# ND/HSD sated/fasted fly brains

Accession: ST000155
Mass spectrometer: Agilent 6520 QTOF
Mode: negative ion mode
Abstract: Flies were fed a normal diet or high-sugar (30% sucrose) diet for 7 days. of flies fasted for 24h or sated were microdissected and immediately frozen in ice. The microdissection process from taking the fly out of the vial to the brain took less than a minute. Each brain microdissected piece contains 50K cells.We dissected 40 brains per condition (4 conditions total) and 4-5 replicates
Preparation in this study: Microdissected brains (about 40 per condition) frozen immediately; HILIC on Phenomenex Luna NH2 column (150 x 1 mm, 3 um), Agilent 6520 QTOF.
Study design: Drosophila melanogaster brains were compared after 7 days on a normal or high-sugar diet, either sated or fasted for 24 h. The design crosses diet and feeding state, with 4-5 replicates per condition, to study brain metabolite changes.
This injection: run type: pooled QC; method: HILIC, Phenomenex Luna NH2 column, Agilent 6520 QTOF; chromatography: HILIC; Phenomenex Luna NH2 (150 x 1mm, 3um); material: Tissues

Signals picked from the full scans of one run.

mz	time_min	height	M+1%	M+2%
261.057	36.04	9.5e2	-	-
370.867	36.06	1.1e3	-	-
253.017	36.06	1.0e3	-	-
272.880	36.06	9.0e2	-	-
156.944	36.09	1.0e3	-	-
969.000	36.09	9.2e2	-	-
110.976	36.09	7.9e2	-	-
214.912	36.11	7.1e2	-	-
150.935	36.12	9.9e2	-	-
338.895	36.12	8.9e2	-	-
958.973	36.14	9.6e2	-	-
723.476	36.17	9.2e2	-	-
116.964	36.22	1.2e3	-	-
364.889	36.22	8.7e2	-	-
364.891	36.24	8.5e2	-	-
274.879	36.24	7.5e2	-	-
337.900	36.26	1.1e3	-	-
272.883	36.26	1.1e3	-	-
235.181	36.26	9.9e2	-	-
356.992	36.26	7.6e2	-	-
352.857	36.31	1.1e3	-	-
710.970	36.31	7.8e2	-	-
209.069	36.32	8.5e2	-	-
263.047	36.32	8.2e2	-	-
256.237	36.32	7.0e2	-	-
177.041	36.34	1.2e3	-	-
312.898	36.34	8.3e2	-	-
1042.036	36.34	7.4e2	-	-
194.934	36.36	1.3e3	-	-
293.886	36.36	7.3e2	-	-
287.912	36.37	9.3e2	-	-
227.203	36.42	9.0e2	-	-
312.903	36.42	8.2e2	-	-
256.234	36.44	7.3e2	-	-
261.059	36.47	1.1e3	-	-
212.912	36.47	7.8e2	-	-
212.074	36.47	7.3e2	-	-
325.017	36.47	7.1e2	-	-
479.301	36.49	8.0e2	-	-
209.068	36.51	1.3e3	-	-
1042.048	36.51	1.1e3	-	-
969.003	36.51	7.1e2	-	-
192.903	36.54	9.4e2	-	-
121.028	36.54	8.5e2	-	-
120.036	36.57	8.5e2	-	-
272.884	36.61	1.1e3	-	-
177.039	36.62	1.3e3	-	-
479.306	36.64	7.2e2	-	-
270.880	36.66	1.1e3	-	-
234.919	36.69	1.0e3	-	-
233.046	36.69	9.4e2	-	-
253.020	36.82	9.6e2	-	-
456.829	36.84	9.3e2	-	-
263.049	36.91	8.1e2	-	-
